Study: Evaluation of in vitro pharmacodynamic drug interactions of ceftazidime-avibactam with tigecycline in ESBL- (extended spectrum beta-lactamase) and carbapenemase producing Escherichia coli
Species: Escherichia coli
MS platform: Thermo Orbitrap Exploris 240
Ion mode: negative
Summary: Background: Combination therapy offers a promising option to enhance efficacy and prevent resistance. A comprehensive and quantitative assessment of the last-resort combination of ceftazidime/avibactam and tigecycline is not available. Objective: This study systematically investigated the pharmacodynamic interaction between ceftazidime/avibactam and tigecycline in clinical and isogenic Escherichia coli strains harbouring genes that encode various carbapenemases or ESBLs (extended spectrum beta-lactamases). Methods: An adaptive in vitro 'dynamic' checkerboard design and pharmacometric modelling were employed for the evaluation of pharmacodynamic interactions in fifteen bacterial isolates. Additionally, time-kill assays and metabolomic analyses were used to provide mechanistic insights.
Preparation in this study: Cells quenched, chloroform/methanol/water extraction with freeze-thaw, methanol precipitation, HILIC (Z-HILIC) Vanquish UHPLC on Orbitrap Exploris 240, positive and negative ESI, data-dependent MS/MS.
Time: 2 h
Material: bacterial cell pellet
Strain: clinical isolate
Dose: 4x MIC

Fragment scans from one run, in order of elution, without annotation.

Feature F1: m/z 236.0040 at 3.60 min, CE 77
strong (>30%): 151.0260
medium (5-30%): 59.0142 147.0199 192.1173

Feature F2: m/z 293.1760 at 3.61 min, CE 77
strong (>30%): 220.1470 221.1549 236.1056
medium (5-30%): 71.0142 96.9601 192.1163 274.8816
weak (<5%): 193.1616 218.0966 236.1340

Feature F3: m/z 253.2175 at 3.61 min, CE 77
strong (>30%): 253.2178
medium (5-30%): 209.1553

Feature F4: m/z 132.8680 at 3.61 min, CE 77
strong (>30%): 132.8681
weak (<5%): 46.0151 60.9322 125.9798

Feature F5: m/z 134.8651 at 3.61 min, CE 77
strong (>30%): 134.8657
weak (<5%): 48.5511 99.9264

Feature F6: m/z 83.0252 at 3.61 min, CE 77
strong (>30%): 41.0146 83.0253

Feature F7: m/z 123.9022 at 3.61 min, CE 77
strong (>30%): 123.9021
medium (5-30%): 82.9804 122.0788

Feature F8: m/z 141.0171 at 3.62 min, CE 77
strong (>30%): 59.0139

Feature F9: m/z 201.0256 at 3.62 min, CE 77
strong (>30%): 59.0139
medium (5-30%): 53.4364 98.8692 152.8757 176.4938

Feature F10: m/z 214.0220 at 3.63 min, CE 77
strong (>30%): 60.8205 72.0974 91.4077 149.4007

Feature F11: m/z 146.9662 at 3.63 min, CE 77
strong (>30%): 163.1149 387.2840 541.2982 845.5565

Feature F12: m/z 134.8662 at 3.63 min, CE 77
strong (>30%): 134.8656
weak (<5%): 49.3777 52.6915 58.6522 65.3616 94.3661 99.9259

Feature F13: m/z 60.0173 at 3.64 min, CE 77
strong (>30%): 60.0173

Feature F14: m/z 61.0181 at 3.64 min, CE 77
strong (>30%): 61.0181

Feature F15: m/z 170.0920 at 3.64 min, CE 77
strong (>30%): 72.0093 134.8659 153.0654 170.0918

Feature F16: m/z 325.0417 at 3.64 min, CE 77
strong (>30%): 151.0265
medium (5-30%): 79.9573 108.0207
weak (<5%): 232.0073 311.3540

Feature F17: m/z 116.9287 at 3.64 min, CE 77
strong (>30%): 99.9259 116.9286
medium (5-30%): 59.0139
weak (<5%): 55.9916

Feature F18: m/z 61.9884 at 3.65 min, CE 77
strong (>30%): 61.9885
medium (5-30%): 45.9935

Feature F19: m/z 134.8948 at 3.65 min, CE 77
strong (>30%): 134.8946
medium (5-30%): 57.7458 99.9258
weak (<5%): 76.3428

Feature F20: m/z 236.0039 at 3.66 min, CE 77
strong (>30%): 151.0265
medium (5-30%): 155.8736 158.8455 192.1173

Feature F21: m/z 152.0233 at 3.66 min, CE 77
strong (>30%): 41.9986 108.0208 109.0243
medium (5-30%): 43.0021 65.9987

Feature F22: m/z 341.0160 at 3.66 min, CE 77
strong (>30%): 151.0264
medium (5-30%): 72.3958 89.7214 97.3934 116.7518 121.8157 145.7556

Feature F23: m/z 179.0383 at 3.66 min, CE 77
strong (>30%): 51.9234 55.4261 96.4143 148.2345 164.8547

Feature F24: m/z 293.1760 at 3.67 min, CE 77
strong (>30%): 220.1471 221.1550 236.1054
medium (5-30%): 71.0141 192.1169
weak (<5%): 62.0573 96.9603 175.9281 221.1824 274.8818 279.1669 293.1786

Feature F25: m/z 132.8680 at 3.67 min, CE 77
strong (>30%): 132.8682
weak (<5%): 65.0146 106.0415

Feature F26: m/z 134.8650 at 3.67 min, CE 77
strong (>30%): 134.8657
medium (5-30%): 99.9259
weak (<5%): 43.9803

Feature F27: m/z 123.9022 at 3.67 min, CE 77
strong (>30%): 123.9025
medium (5-30%): 41.9056 48.3231 58.5461 82.0411

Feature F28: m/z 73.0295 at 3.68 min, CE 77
strong (>30%): 73.0296
weak (<5%): 53.6774

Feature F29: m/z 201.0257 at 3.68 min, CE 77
strong (>30%): 59.0139
medium (5-30%): 46.9946

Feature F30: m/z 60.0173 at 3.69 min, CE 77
strong (>30%): 60.0173
